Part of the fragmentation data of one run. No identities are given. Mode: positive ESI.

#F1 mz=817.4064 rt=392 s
215.1030 100
411.2858 90
393.2753 53
100.0758 31
197.0922 18
280.2636 17
412.2897 14
198.0762 14
394.2797 9
180.0657 7
295.2746 5
168.0655 5
214.2164 4
335.0881 4
216.1061 4
226.2166 3
412.3169 2
371.1099 2

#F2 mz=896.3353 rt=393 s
370.0462 100
388.0568 59
308.0457 31
740.3296 25
460.0417 24
509.2316 23
355.0588 23
354.0513 22
311.0694 19
442.0315 19
304.0354 18
411.0728 15
253.0274 13
493.2357 12
215.1028 11
288.0406 11
314.0197 9
371.0480 7

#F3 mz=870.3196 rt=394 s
370.0461 100
388.0571 59
714.3132 28
460.0416 27
355.0581 25
308.0460 23
354.0516 22
442.0316 18
311.0697 17
253.0282 16
411.0723 16
304.0359 13
398.0410 13
467.2211 12
271.0382 12
270.0299 12
332.0311 11
288.0409 10

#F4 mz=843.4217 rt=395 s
215.1029 100
437.3014 86
419.2909 50
100.0757 25
306.2794 17
438.3045 13
197.0922 13
198.0763 10
420.2946 5
325.1031 5
180.0656 5
321.2901 5
216.1061 4
168.0655 4
335.0884 3
252.2319 3
339.3011 2
307.0932 2

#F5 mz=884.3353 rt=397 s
370.0463 100
388.0568 74
728.3297 34
308.0459 34
355.0591 29
460.0412 26
354.0516 26
304.0352 21
311.0694 21
442.0308 16
411.0728 15
314.0195 13
253.0270 13
371.0494 13
288.0407 12
481.2368 12
398.0405 10
271.0379 9

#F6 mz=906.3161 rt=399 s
449.2990 100
906.3169 88
447.2836 62
503.2184 52
377.0415 34
431.2890 29
337.0096 20
410.0378 13
450.3039 13
265.0798 13
395.0514 13
475.2786 13
392.0279 12
436.0173 10
448.2862 9
501.2017 9
792.3226 7
375.0256 7

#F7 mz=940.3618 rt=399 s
370.0464 100
388.0566 56
355.0586 33
354.0511 32
308.0458 31
460.0416 23
313.0484 21
552.2501 19
215.1027 17
411.0728 17
311.0687 16
553.2583 15
463.3159 14
284.0450 14
304.0355 14
288.0401 12
442.0305 11
398.0402 11

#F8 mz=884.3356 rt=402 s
370.0461 100
388.0567 64
728.3293 35
308.0457 30
460.0410 27
355.0589 25
304.0353 23
354.0514 21
442.0311 16
411.0728 15
253.0273 14
314.0198 14
311.0694 14
271.0379 11
481.2364 11
288.0406 11
371.0493 10
215.1028 9

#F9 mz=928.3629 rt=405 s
370.0461 100
388.0566 63
460.0410 37
354.0509 35
308.0453 31
355.0591 27
540.2501 24
541.2565 22
304.0354 22
311.0694 22
411.0720 21
451.3163 18
313.0486 17
442.0301 16
215.1028 16
253.0270 16
371.0493 15
286.0241 15

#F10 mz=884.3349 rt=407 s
370.0462 100
388.0568 62
728.3301 33
308.0457 32
355.0589 26
457.3102 26
460.0417 25
354.0515 24
304.0354 21
411.0727 18
253.0269 15
442.0310 14
311.0693 14
314.0197 14
288.0405 12
481.2371 11
270.0298 9
418.0310 9

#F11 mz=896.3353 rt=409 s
370.0461 100
388.0568 65
740.3300 31
355.0587 30
308.0456 28
354.0511 25
460.0417 25
304.0357 24
253.0278 20
411.0728 19
472.3184 16
311.0695 16
442.0301 15
398.0408 14
493.2360 12
271.0380 12
315.0273 12
741.3303 11

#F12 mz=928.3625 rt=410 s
370.0462 100
388.0562 68
355.0580 34
308.0458 27
460.0417 24
304.0352 22
540.2496 22
354.0504 22
313.0481 21
451.3164 19
411.0723 19
442.0306 18
371.0497 15
541.2548 15
253.0264 14
311.0688 14
286.0244 13
271.0377 13

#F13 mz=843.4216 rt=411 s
437.3013 100
215.1028 65
419.2907 57
100.0757 22
306.2793 19
197.0922 18
438.3051 16
198.0762 12
321.2899 9
420.2940 8
180.0657 5
252.2326 5
335.0876 4
168.0656 4
339.3016 4
325.1032 3
216.1060 3
241.0820 3

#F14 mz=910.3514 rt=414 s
370.0459 100
388.0563 63
308.0458 39
460.0409 35
355.0589 34
523.2462 27
754.3466 26
442.0316 23
304.0358 21
411.0726 21
311.0690 19
253.0267 19
354.0511 17
270.0301 13
315.0279 13
288.0405 12
314.0194 12
286.0240 12

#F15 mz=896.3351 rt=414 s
370.0461 100
388.0567 66
740.3298 40
308.0457 26
354.0513 23
368.0507 23
355.0590 22
460.0403 21
304.0354 20
411.0731 18
311.0698 18
253.0271 18
314.0203 18
442.0308 18
386.0614 18
288.0403 15
437.3008 14
252.0193 11

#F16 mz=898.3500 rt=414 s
370.0461 100
388.0566 65
742.3450 33
308.0455 30
355.0587 29
460.0413 27
354.0515 22
304.0355 21
311.0693 18
411.0724 17
442.0308 17
253.0272 16
314.0196 14
271.0378 13
288.0405 12
495.2520 11
371.0494 11
398.0409 11

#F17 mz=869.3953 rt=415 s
359.1033 100
341.0926 31
431.0880 19
413.0774 18
382.1195 10
360.1066 8
713.3917 8
695.3812 5
215.1029 4
369.0879 4
387.0976 3
439.3171 3
636.3195 2
342.0958 2
421.3061 2
429.1121 2
779.4014 2
462.3016 2

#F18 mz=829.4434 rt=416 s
423.3221 100
199.1077 26
215.1029 25
439.3169 22
182.0813 21
421.3060 16
308.2950 13
424.3257 12
181.0971 8
100.0757 7
197.0922 6
405.3113 6
440.3196 5
198.0760 3
422.3087 3
254.2479 3
180.0653 2
309.2980 2

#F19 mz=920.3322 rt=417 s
463.3145 100
920.3331 94
461.2990 63
517.2339 54
445.3040 42
337.0097 26
377.0412 23
464.3186 15
515.2177 15
392.0280 14
410.0384 13
265.0798 13
395.0515 11
462.3022 11
293.0197 11
489.2946 10
376.0328 10
375.0247 8

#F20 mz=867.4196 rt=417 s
635.3157 100
429.1121 94
461.2990 93
867.4215 44
255.0954 37
636.3190 20
462.3025 15
479.3094 11
439.3173 10
430.1159 9
215.1030 6
593.3061 6
297.1062 5
411.1029 4
363.2979 4
421.3065 3
591.3261 3
365.0959 2

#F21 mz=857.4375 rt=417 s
215.1029 100
451.3170 70
433.3064 44
100.0757 28
197.0921 15
320.2951 15
198.0762 14
452.3204 13
180.0655 6
216.1068 6
434.3101 5
335.0878 5
168.0657 4
335.3058 4
325.1028 4
266.2475 4
353.3167 3
117.1023 2

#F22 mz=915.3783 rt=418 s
370.0462 100
388.0568 55
460.0414 47
308.0457 34
354.0513 30
742.3453 27
355.0590 27
442.0308 18
411.0727 15
311.0695 15
898.3511 13
304.0354 13
314.0199 13
253.0273 12
288.0406 10
371.0494 10
270.0299 10
495.2520 10

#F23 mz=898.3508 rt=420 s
370.0463 100
388.0568 62
308.0457 32
742.3454 31
355.0590 26
460.0415 23
354.0513 22
304.0355 21
253.0274 17
442.0310 16
311.0693 16
314.0198 15
288.0405 12
270.0299 11
495.2519 10
398.0414 10
371.0495 10
271.0379 8

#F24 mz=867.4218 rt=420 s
635.3154 100
461.2988 98
429.1120 98
867.4214 50
255.0953 40
636.3188 22
462.3021 16
479.3097 12
439.3170 11
430.1155 10
215.1029 6
363.2986 6
593.3044 4
421.3067 4
297.1065 4
411.1032 4
440.3189 2
100.0756 2

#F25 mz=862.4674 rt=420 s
439.3170 100
215.1028 66
421.3063 48
440.3203 18
100.0757 17
197.0921 11
308.2950 11
422.3100 9
198.0761 8
323.3060 4
216.1064 4
180.0656 4
168.0656 3
335.0877 3
341.3167 3
242.2481 3
325.1035 2
371.1087 2

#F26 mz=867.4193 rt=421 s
635.3157 100
461.2990 94
429.1121 91
867.4214 45
255.0953 38
636.3192 22
462.3028 13
439.3169 13
215.1030 9
479.3102 8
430.1154 7
593.3047 4
421.3072 4
297.1064 4
460.3546 3
363.2987 3
308.2954 3
440.3212 3

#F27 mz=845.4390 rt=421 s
215.1029 100
439.3170 87
421.3064 56
100.0757 27
197.0921 19
308.2950 18
440.3201 14
198.0761 13
422.3100 8
180.0656 7
323.3058 5
168.0656 5
216.1063 4
335.0878 4
325.1033 4
242.2480 4
341.3168 3
254.2480 3

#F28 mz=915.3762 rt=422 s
370.0461 100
388.0567 59
460.0415 50
308.0457 32
355.0589 32
742.3448 31
354.0513 29
304.0355 17
411.0728 16
311.0692 16
314.0200 16
442.0309 16
898.3525 16
253.0272 15
270.0298 11
371.0488 11
495.2527 11
398.0408 10

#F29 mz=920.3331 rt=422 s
920.3332 100
463.3145 88
461.2987 60
517.2333 58
445.3041 36
337.0096 32
377.0410 29
410.0391 16
395.0518 16
392.0281 15
265.0799 15
376.0336 13
464.3175 13
515.2190 12
359.0301 10
293.0191 9
806.3383 9
462.3018 9

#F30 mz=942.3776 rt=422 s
370.0461 100
388.0566 53
460.0413 29
308.0455 27
355.0589 27
354.0514 25
304.0353 22
554.2651 19
465.3328 17
411.0726 17
313.0482 16
442.0307 15
311.0692 14
555.2719 14
253.0271 13
314.0197 12
288.0405 12
271.0378 11

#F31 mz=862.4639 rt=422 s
439.3169 100
215.1028 68
421.3062 46
100.0757 20
440.3202 17
308.2948 12
197.0921 11
198.0761 9
422.3099 7
323.3059 4
341.3166 4
335.0876 3
180.0656 3
242.2481 3
216.1064 3
168.0652 3
325.1030 3
371.1084 2

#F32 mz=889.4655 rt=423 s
465.3326 100
215.1028 50
447.3220 36
483.3431 34
241.0820 17
466.3361 17
100.0757 13
361.0512 9
334.3108 9
843.3504 8
197.0921 7
198.0762 6
484.3466 6
448.3257 5
349.3217 4
844.3536 3
799.3618 3
345.0566 3

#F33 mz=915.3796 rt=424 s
370.0462 100
388.0568 53
460.0414 47
355.0589 35
308.0457 34
742.3453 30
354.0515 28
411.0728 17
314.0199 15
442.0309 15
311.0694 12
304.0352 12
898.3511 12
495.2520 10
253.0276 10
398.0411 10
288.0407 9
252.0191 9

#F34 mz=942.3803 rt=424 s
370.0463 100
388.0568 61
460.0415 32
308.0457 31
354.0512 28
355.0590 27
304.0356 21
465.3324 20
411.0728 19
554.2655 19
253.0273 17
311.0692 17
555.2729 16
313.0482 16
442.0307 14
215.1029 13
271.0374 13
786.3694 11

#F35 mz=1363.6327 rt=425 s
370.0462 100
460.0417 93
388.0565 62
354.0514 38
355.0587 36
308.0457 31
898.3512 29
742.3450 29
411.0723 17
442.0305 17
880.3380 12
826.3648 12
253.0272 11
495.2514 11
288.0404 11
808.3580 10
311.0690 10
398.0410 9

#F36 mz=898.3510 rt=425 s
370.0461 100
388.0566 59
308.0456 30
742.3450 28
355.0589 26
460.0412 25
354.0512 23
304.0354 20
442.0305 16
311.0692 16
253.0272 16
411.0726 15
314.0196 12
495.2520 12
288.0404 11
371.0493 10
398.0411 10
270.0298 10

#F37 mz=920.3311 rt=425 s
463.3145 100
920.3322 77
517.2334 59
461.2989 59
445.3036 42
337.0098 24
410.0381 20
377.0407 20
395.0525 18
464.3177 17
392.0279 14
265.0797 14
489.2936 13
515.2181 10
446.3068 10
293.0194 10
518.2362 10
365.3141 9

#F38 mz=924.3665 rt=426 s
370.0461 100
388.0567 56
308.0455 31
768.3608 25
355.0589 25
460.0414 24
354.0512 22
537.2621 21
304.0354 19
411.0727 18
253.0271 17
442.0305 16
311.0694 16
521.2672 12
314.0196 12
288.0405 10
398.0410 10
271.0379 10

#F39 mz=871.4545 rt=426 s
215.1028 100
465.3326 71
447.3220 44
100.0757 29
334.3107 14
197.0921 14
466.3361 12
198.0761 11
448.3258 6
180.0656 5
216.1064 5
349.3216 5
335.0875 4
325.1033 4
367.3322 3
280.2637 3
168.0656 3
117.1022 2

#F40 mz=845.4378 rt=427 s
215.1029 100
439.3171 82
421.3064 58
100.0758 25
308.2950 18
197.0922 17
440.3202 15
198.0762 12
422.3100 9
180.0656 7
216.1064 5
323.3061 5
335.0876 5
168.0657 4
325.1031 4
341.3159 4
242.2481 4
254.2480 3

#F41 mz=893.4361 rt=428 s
661.3312 100
487.3148 97
429.1120 96
893.4370 38
255.0954 37
662.3347 24
488.3177 18
505.3257 13
430.1152 9
465.3329 9
215.1030 7
297.1062 4
389.3144 4
411.1012 4
619.3177 3
256.0984 2
846.3531 2
447.3220 2

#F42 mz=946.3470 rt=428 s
489.3304 100
946.3489 96
487.3148 67
543.2495 57
471.3200 46
337.0096 28
377.0410 26
490.3342 17
265.0795 16
541.2331 16
410.0385 14
515.3086 14
392.0276 13
395.0524 12
293.0199 12
376.0320 11
375.0258 11
472.3237 10

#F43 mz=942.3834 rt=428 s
370.0462 100
388.0568 58
460.0417 34
354.0513 31
308.0457 30
355.0586 27
411.0729 18
371.0499 17
311.0695 17
304.0355 16
768.3615 16
442.0311 15
253.0275 14
288.0404 13
314.0204 12
270.0302 11
465.3323 10
537.2635 10

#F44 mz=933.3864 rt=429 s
887.3779 100
361.0517 45
888.3814 33
843.3900 31
345.0565 20
337.0498 18
319.0405 17
545.2697 17
465.3329 15
825.3746 15
363.0676 14
869.3652 14
759.3643 14
370.0462 12
661.1494 11
599.1470 11
844.3890 9
617.1594 9

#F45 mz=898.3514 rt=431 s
370.0463 100
388.0568 62
742.3452 33
308.0457 27
460.0417 24
355.0591 23
411.0723 20
354.0518 19
442.0308 18
304.0357 18
311.0695 15
253.0273 14
314.0198 14
495.2524 12
288.0406 10
215.1029 10
270.0299 9
271.0378 9

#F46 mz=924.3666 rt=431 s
370.0463 100
388.0568 58
308.0457 29
355.0591 26
460.0416 24
768.3611 24
354.0515 22
537.2627 21
304.0355 20
411.0729 19
253.0273 17
311.0695 17
442.0310 16
521.2676 14
314.0200 12
288.0406 11
398.0412 10
371.0493 10

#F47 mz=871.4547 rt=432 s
215.1029 100
465.3328 73
447.3222 45
100.0758 29
197.0922 15
334.3107 14
466.3363 12
198.0762 12
448.3263 7
180.0658 6
349.3220 5
216.1066 5
325.1031 4
168.0657 4
367.3325 3
335.0878 3
280.2636 3
371.1086 2

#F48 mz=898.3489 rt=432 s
370.0461 100
388.0568 56
742.3450 31
308.0455 28
355.0588 28
460.0417 26
354.0513 22
411.0725 21
311.0695 21
304.0354 18
471.3255 16
253.0273 15
442.0316 15
215.1030 13
314.0192 12
398.0409 12
495.2501 11
288.0406 11

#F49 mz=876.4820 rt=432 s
453.3326 100
215.1028 69
435.3221 46
100.0757 19
454.3360 18
197.0921 11
322.3107 10
198.0761 9
436.3259 8
337.3216 5
180.0656 4
216.1062 4
325.1030 3
256.2635 3
355.3323 3
168.0655 3
335.0876 3
371.1091 2

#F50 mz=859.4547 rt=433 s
215.1028 100
453.3326 82
435.3221 57
100.0757 26
322.3106 18
197.0921 18
454.3358 14
198.0761 12
436.3257 9
180.0656 7
337.3216 5
216.1064 5
168.0656 5
256.2637 4
335.0875 4
355.3321 4
325.1031 3
268.2636 3

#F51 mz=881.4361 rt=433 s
475.3147 100
649.3313 98
429.1120 91
881.4371 47
255.0953 38
650.3344 24
476.3181 15
453.3326 11
493.3253 11
430.1148 7
215.1030 7
607.3214 5
435.3221 4
377.3144 4
411.1017 3
100.0756 3
297.1057 3
447.3205 2

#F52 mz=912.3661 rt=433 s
370.0461 100
388.0565 58
308.0456 30
756.3605 28
355.0589 25
460.0413 24
354.0512 21
304.0353 18
442.0308 16
311.0691 15
253.0272 15
314.0197 14
509.2674 12
288.0404 11
411.0724 10
371.0494 10
271.0377 10
398.0410 9

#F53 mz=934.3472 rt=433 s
934.3488 100
477.3305 98
475.3149 63
531.2498 51
459.3194 38
377.0410 26
337.0095 24
478.3332 18
265.0796 17
410.0390 13
392.0287 13
293.0198 12
529.2336 11
503.3087 11
395.0516 11
376.0334 11
379.3298 9
375.0264 8

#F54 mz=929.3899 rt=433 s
370.0461 100
388.0567 64
460.0413 49
308.0457 34
355.0588 30
756.3608 30
354.0510 28
411.0728 20
442.0309 19
311.0695 16
304.0355 16
314.0197 14
912.3675 14
371.0494 12
253.0274 12
757.3621 12
453.3336 9
288.0406 9

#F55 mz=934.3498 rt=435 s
934.3484 100
477.3306 94
475.3148 69
531.2498 49
459.3197 36
377.0409 28
337.0098 26
478.3340 17
395.0514 17
293.0197 16
410.0381 16
265.0797 15
392.0279 15
476.3177 13
359.0298 13
503.3108 12
529.2345 12
530.2405 11

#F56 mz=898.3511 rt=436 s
370.0461 100
388.0569 57
742.3455 35
355.0587 27
308.0455 27
460.0411 26
354.0513 26
304.0356 21
411.0725 20
442.0301 20
253.0276 17
471.3253 16
495.2534 13
271.0377 12
398.0417 11
314.0195 11
371.0485 11
311.0699 11

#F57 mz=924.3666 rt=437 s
370.0462 100
388.0568 58
308.0455 32
768.3613 29
355.0590 27
537.2620 23
460.0415 23
354.0515 21
411.0731 21
253.0269 17
442.0301 16
311.0693 15
304.0356 13
288.0409 13
371.0490 11
314.0201 11
215.1030 10
521.2691 10

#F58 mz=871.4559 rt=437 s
215.1030 100
465.3328 80
447.3223 43
100.0758 30
197.0923 16
198.0764 15
334.3106 15
466.3355 14
448.3265 9
349.3217 7
180.0657 5
280.2643 5
216.1062 5
335.0877 4
123.0804 4
388.0558 3
367.3325 3
111.0806 3

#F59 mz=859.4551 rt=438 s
215.1029 100
453.3327 76
435.3221 55
100.0757 28
197.0921 19
322.3107 17
454.3358 12
198.0762 11
436.3257 8
180.0656 6
337.3215 5
168.0658 5
216.1067 4
335.0874 4
256.2638 4
355.3326 4
325.1031 4
268.2639 3

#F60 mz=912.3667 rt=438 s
370.0461 100
388.0566 56
308.0455 33
756.3607 28
460.0412 26
355.0588 25
354.0513 23
411.0727 20
311.0692 19
304.0354 18
442.0306 16
253.0272 15
288.0405 12
314.0197 11
509.2672 11
371.0491 10
270.0299 10
398.0410 10

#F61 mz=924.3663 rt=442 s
370.0462 100
388.0568 69
768.3615 29
308.0457 28
355.0592 28
411.0727 28
460.0410 26
354.0510 24
304.0358 22
311.0695 20
253.0273 17
442.0312 17
521.2681 16
537.2625 16
371.0483 16
270.0306 14
314.0203 14
288.0401 13

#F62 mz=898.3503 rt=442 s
359.1033 100
341.0927 36
370.0461 27
360.1064 19
413.0772 16
431.0880 16
388.0572 14
382.1194 12
308.0457 8
665.3520 8
460.0421 8
342.0962 7
741.4254 7
742.3448 7
355.0590 6
304.0354 6
215.1028 6
432.0908 5

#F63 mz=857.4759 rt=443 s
451.3535 100
199.1078 32
182.0814 24
452.3568 18
215.1029 16
336.3265 13
467.3484 8
181.0974 8
449.3380 6
433.3431 6
100.0758 5
197.0923 3
164.0706 2
450.3420 2
468.3510 2
198.0762 2
282.2797 2
170.0814 2

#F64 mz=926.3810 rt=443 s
370.0462 100
388.0568 54
308.0456 30
770.3763 28
460.0414 27
355.0590 27
354.0514 22
411.0727 21
304.0355 18
311.0694 16
442.0306 15
253.0273 14
314.0198 13
288.0405 12
523.2831 10
371.0493 10
270.0300 9
398.0410 9

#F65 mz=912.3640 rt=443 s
370.0463 100
388.0569 59
355.0593 24
460.0415 24
756.3616 24
354.0517 22
308.0457 22
304.0356 20
442.0315 18
411.0729 17
253.0272 14
314.0197 13
215.1022 12
371.0499 12
288.0406 12
311.0694 11
398.0406 11
380.0307 10

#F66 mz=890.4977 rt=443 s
467.3485 100
215.1030 75
449.3379 51
100.0758 21
468.3517 17
336.3264 13
197.0922 12
198.0762 9
450.3417 8
351.3374 4
180.0656 4
216.1066 4
335.0880 3
168.0657 3
325.1035 3
270.2795 3
371.1090 3
369.3475 2

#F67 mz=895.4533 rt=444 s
663.3472 100
429.1122 98
489.3304 94
895.4532 48
255.0954 40
664.3508 22
490.3342 14
507.3410 12
467.3488 10
430.1156 8
215.1030 6
621.3380 5
449.3374 4
297.1071 4
391.3294 3
411.1006 3
508.3447 3
123.0802 3

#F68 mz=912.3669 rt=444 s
370.0463 100
388.0568 68
308.0457 42
756.3619 39
460.0423 32
304.0357 30
354.0507 29
411.0724 27
355.0590 23
311.0700 20
314.0200 18
442.0308 16
253.0271 16
288.0401 13
509.2674 12
371.0507 10
757.3658 10
271.0372 10

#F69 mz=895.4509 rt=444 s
489.3305 100
429.1122 99
663.3472 93
895.4534 43
255.0955 42
664.3506 19
490.3335 15
507.3415 12
467.3481 12
215.1028 9
430.1145 7
411.1019 5
391.3312 4
449.3388 4
621.3364 4
123.0806 3
619.3578 3
256.0990 3

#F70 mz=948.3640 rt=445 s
491.3462 100
948.3648 91
489.3305 62
545.2654 58
473.3356 41
337.0097 27
377.0409 22
492.3499 20
265.0799 16
410.0387 14
392.0280 13
543.2491 13
517.3260 12
490.3336 11
395.0518 10
293.0204 10
375.0251 10
546.2679 9

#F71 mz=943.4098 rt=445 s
370.0464 100
388.0570 55
460.0416 47
308.0458 36
354.0514 32
770.3774 29
355.0591 26
311.0698 17
442.0311 16
411.0731 16
314.0200 12
304.0354 11
253.0272 11
926.3848 11
398.0411 11
288.0411 10
771.3796 10
523.2830 10

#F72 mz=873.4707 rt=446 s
215.1029 100
467.3484 77
449.3378 52
100.0758 27
197.0922 18
336.3264 16
468.3517 12
198.0762 12
450.3413 8
180.0656 6
216.1065 5
168.0657 5
351.3372 5
335.0876 5
325.1035 4
270.2794 4
369.3477 3
282.2793 3

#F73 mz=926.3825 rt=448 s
370.0461 100
388.0567 57
308.0456 31
770.3764 28
460.0414 28
355.0589 26
354.0513 25
411.0727 19
304.0355 18
442.0306 17
311.0694 17
253.0273 15
314.0197 14
523.2829 12
288.0405 11
398.0410 10
371.0494 10
270.0299 9

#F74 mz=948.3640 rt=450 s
948.3645 100
491.3459 90
489.3304 60
545.2654 54
473.3350 48
337.0098 28
377.0410 27
492.3491 17
265.0794 15
410.0376 13
546.2674 12
395.0523 10
490.3336 10
436.0172 10
293.0201 10
517.3239 9
392.0273 9
543.2493 9

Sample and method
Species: Herbiconiux sp. YR403
Mass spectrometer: Q Exactive
Medium: R2A
Method: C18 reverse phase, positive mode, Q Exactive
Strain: Herbiconiux sp. YR403
Extract: methanol-water (1:1)
Material: culture supernatant
Data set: Populus trees 153 microbial isolates
Repository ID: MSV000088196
